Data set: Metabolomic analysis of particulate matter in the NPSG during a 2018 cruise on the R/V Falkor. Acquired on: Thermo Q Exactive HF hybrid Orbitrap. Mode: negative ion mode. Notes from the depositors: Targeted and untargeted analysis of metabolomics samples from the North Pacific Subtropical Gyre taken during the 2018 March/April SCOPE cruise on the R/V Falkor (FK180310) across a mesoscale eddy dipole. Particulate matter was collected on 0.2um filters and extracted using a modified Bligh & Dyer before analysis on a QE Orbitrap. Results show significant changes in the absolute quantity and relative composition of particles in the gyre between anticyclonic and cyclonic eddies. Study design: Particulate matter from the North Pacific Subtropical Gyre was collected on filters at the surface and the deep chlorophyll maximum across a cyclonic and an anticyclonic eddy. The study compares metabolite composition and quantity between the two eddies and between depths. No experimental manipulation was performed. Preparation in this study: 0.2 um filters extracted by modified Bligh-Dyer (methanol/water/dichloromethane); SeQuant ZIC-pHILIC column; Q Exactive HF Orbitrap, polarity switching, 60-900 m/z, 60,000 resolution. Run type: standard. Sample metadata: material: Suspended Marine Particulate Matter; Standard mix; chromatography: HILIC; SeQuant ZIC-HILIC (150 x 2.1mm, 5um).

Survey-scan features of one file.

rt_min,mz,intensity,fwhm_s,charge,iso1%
1.20,227.201,1.4e5,28,-,-
1.21,135.067,2.4e5,18,-,-
1.21,110.043,1.2e5,8,-,-
1.24,257.140,1.2e5,27,-,-
1.26,131.035,9.8e5,4,-,-
1.26,121.051,8.7e5,4,-,-
1.26,118.040,8.5e5,4,-,-
1.26,148.051,8.3e5,8,-,-
1.26,107.043,7.0e5,14,-,-
1.26,186.078,6.3e5,9,-,-
1.26,198.078,5.4e5,7,-,-
1.26,90.009,4.8e5,7,-,-
1.26,172.062,3.7e5,8,-,-
1.26,108.056,2.7e5,14,-,-
1.26,225.089,2.6e5,8,-,-
1.26,183.067,2.3e5,17,-,-
1.26,135.055,2.2e5,14,-,-
1.26,191.093,2.2e5,10,-,-
1.26,164.082,1.8e5,13,-,-
1.26,184.062,1.8e5,8,-,-
1.26,94.004,1.7e5,7,-,-
1.26,162.078,1.7e5,7,-,-
1.26,164.046,1.7e5,7,-,-
1.26,127.050,1.6e5,14,-,-
1.26,166.061,1.2e5,23,-,-
1.27,292.906,2.0e5,9,-,-
1.29,61.017,5.8e5,17,-,-
1.29,199.134,1.2e5,17,-,-
1.31,60.983,9.1e5,5,-,-
1.31,60.967,5.8e5,7,-,-
1.32,85.998,1.2e5,7,-,-
1.35,61.004,1.8e5,12,-,-
1.37,157.086,1.1e5,7,-,-
1.40,199.097,1.3e5,17,-,-
1.41,65.997,8.9e5,5,-,-
1.41,123.055,8.5e5,4,-,-
1.41,136.051,8.5e5,4,-,-
1.41,148.051,8.4e5,4,-,-
1.41,150.066,7.7e5,4,-,-
1.41,111.055,7.5e5,5,-,-
1.41,122.035,6.6e5,4,-,-
1.41,86.024,6.3e5,4,-,-
1.41,124.051,6.0e5,6,-,-
1.41,110.035,5.9e5,6,-,-
1.41,133.051,5.9e5,4,-,-
1.41,95.024,5.5e5,5,-,-
1.41,99.019,5.5e5,6,-,-
1.41,159.067,5.2e5,5,-,-
1.41,138.066,4.9e5,6,-,-
1.41,114.019,4.8e5,6,-,-
1.41,147.067,4.5e5,4,-,-
1.41,125.035,4.5e5,7,-,-
1.41,108.019,4.3e5,4,-,-
1.41,173.082,4.0e5,5,-,-
1.41,175.062,3.8e5,6,-,-
1.41,108.056,3.8e5,10,-,-
1.41,97.040,3.0e5,6,-,-
1.41,152.046,3.0e5,6,-,-
1.41,74.024,2.6e5,5,-,-
1.41,150.030,2.5e5,18,-,-
1.41,200.094,2.2e5,9,-,-
1.41,116.024,2.1e5,3,-,-
1.41,165.077,2.1e5,33,-,-
1.41,214.080,1.9e5,23,-,-
1.41,60.957,1.9e5,5,-,-
1.41,84.008,1.8e5,28,-,-
1.43,61.001,7.4e5,6,-,-
1.43,239.140,1.1e5,16,-,-
1.44,227.092,1.2e5,20,-,-
1.47,60.967,5.0e5,14,-,-
1.47,300.980,2.1e5,7,-,-
1.47,227.320,1.3e5,5,-,-
1.49,271.071,4.5e5,6,2,36
1.49,247.083,3.8e5,5,-,-
1.49,60.947,2.5e5,73,-,-
1.49,265.148,2.1e5,6,-,-
1.49,272.070,2.0e5,8,-,-
1.49,297.154,1.6e5,5,-,-
1.50,255.046,7.7e5,6,-,-
1.50,60.957,3.5e5,49,-,-
1.50,257.044,3.4e5,5,-,-
1.50,465.156,1.9e5,6,-,-
1.50,115.039,1.7e5,14,-,-
1.52,265.062,4.0e5,6,-,-
1.53,273.186,4.8e5,6,-,-
1.53,190.073,1.7e5,11,-,-
1.53,273.098,1.5e5,26,-,-
1.53,60.979,1.5e5,16,-,-
1.55,275.202,2.1e5,7,-,-
1.55,251.202,1.7e5,6,-,-
1.55,545.236,1.3e5,9,-,-
1.57,227.201,5.8e5,8,-,-
1.57,60.870,5.6e5,26,-,-
1.57,144.964,5.3e5,6,-,-
1.57,61.027,2.9e5,54,-,-
1.57,447.135,2.4e5,6,-,-
1.57,247.170,2.3e5,6,-,-
1.58,323.223,2.9e5,13,-,-
1.58,327.278,2.3e5,8,-,-
1.58,317.213,2.3e5,6,-,-
1.58,322.244,2.0e5,8,-,-
1.58,96.008,1.6e5,11,-,-
1.60,61.017,6.9e5,6,-,-
1.60,416.177,3.6e5,9,-,-
1.60,343.273,3.6e5,9,-,-
1.60,144.056,3.5e5,14,-,-
1.60,336.328,2.8e5,54,-,-
1.60,293.176,2.7e5,12,-,-
1.60,225.186,2.6e5,6,-,-
1.60,359.223,1.6e5,10,-,-
1.60,199.097,1.2e5,8,-,-
1.61,60.967,5.9e5,14,-,-
1.61,147.067,4.5e5,14,-,-
1.61,208.059,2.6e5,5,-,-
1.61,347.172,1.8e5,60,-,-
1.61,374.167,1.7e5,8,-,-
1.61,289.181,1.3e5,5,-,-
1.61,133.059,1.3e5,11,-,-
1.63,199.170,9.1e5,29,1,12
1.63,359.268,6.9e5,15,1,30
1.63,149.046,2.6e5,6,-,-
1.63,74.024,1.9e5,11,-,-
1.63,417.180,1.7e5,5,-,-
1.63,269.212,1.7e5,8,-,-
1.63,215.165,1.6e5,25,-,-
1.66,66.009,9.7e5,4,-,-
1.66,136.051,7.9e5,10,-,-
1.66,81.045,7.8e5,10,-,-
1.66,150.066,6.9e5,14,-,-
1.66,111.055,6.8e5,6,-,-
1.66,163.062,6.4e5,14,-,-
1.66,107.024,6.1e5,7,-,-
1.66,122.035,6.0e5,9,-,-
1.66,133.051,5.9e5,12,-,-
1.66,138.066,5.8e5,7,-,-
1.66,110.035,5.8e5,7,-,-
1.66,333.192,5.8e5,6,-,-
1.66,108.019,4.8e5,6,-,-
1.66,76.987,4.3e5,6,-,-
1.66,146.071,4.2e5,6,-,-
1.66,99.019,4.1e5,7,-,-
1.66,189.078,4.0e5,10,-,-
1.66,96.056,3.9e5,7,-,-
1.66,134.071,3.4e5,9,-,-
1.66,248.080,3.3e5,9,2,36
1.66,93.008,3.3e5,18,-,-
1.66,67.029,2.8e5,8,-,-
1.66,202.073,2.4e5,7,-,-
1.66,216.089,2.3e5,19,-,-
1.66,227.323,2.1e5,48,-,-
1.66,164.046,2.0e5,5,-,-
1.66,161.046,1.9e5,11,-,-
1.66,191.093,1.9e5,6,-,-
1.66,442.157,1.8e5,10,-,-
1.66,162.078,1.7e5,6,-,-
1.66,127.050,1.7e5,7,-,-
1.66,241.072,1.6e5,10,-,-
1.66,107.037,1.5e5,8,-,-
1.66,152.046,1.5e5,16,-,-
1.66,210.078,1.5e5,8,-,-
1.66,150.030,1.5e5,8,-,-
1.66,164.082,1.4e5,5,-,-
1.66,100.039,1.4e5,6,-,-
1.66,188.094,1.4e5,8,-,-
1.66,204.089,1.3e5,8,-,-
1.67,503.157,4.9e5,8,1,21
1.67,195.051,4.3e5,5,-,-
1.67,355.240,2.3e5,12,-,-
1.67,72.992,1.6e5,12,-,-
1.67,275.150,1.3e5,30,-,-
1.67,238.949,1.1e5,14,-,-
1.69,171.138,4.4e5,8,-,-
1.69,354.234,2.6e5,8,-,-
1.69,377.234,1.9e5,16,-,-
1.70,186.154,3.2e5,5,-,-
1.70,165.040,2.2e5,6,-,-
1.70,141.001,1.6e5,32,-,-
1.70,303.145,1.5e5,9,-,-
1.72,188.071,1.6e5,5,-,-
1.72,61.005,1.4e5,16,-,-
1.73,210.023,2.2e5,9,-,-
1.73,146.024,1.6e5,10,-,-
1.73,263.114,1.2e5,15,-,-
1.73,278.133,1.2e5,14,-,-
1.75,273.104,8.3e5,9,1,19
1.75,358.262,7.9e5,15,-,-
1.75,261.135,7.4e5,6,1,12
1.75,123.055,6.4e5,7,-,-
1.75,357.256,4.5e5,11,-,-
1.75,172.138,4.5e5,5,-,-
1.75,213.149,3.9e5,42,-,-
1.75,271.119,2.2e5,38,-,-
1.75,229.144,2.0e5,25,-,-
1.75,227.129,1.8e5,69,-,-
1.75,199.134,1.6e5,24,-,-
1.75,61.009,1.1e5,16,-,-
1.75,405.213,1.1e5,11,-,-
1.76,118.040,9.5e5,5,-,-
1.76,131.035,9.3e5,5,-,-
1.76,157.051,7.6e5,5,-,-
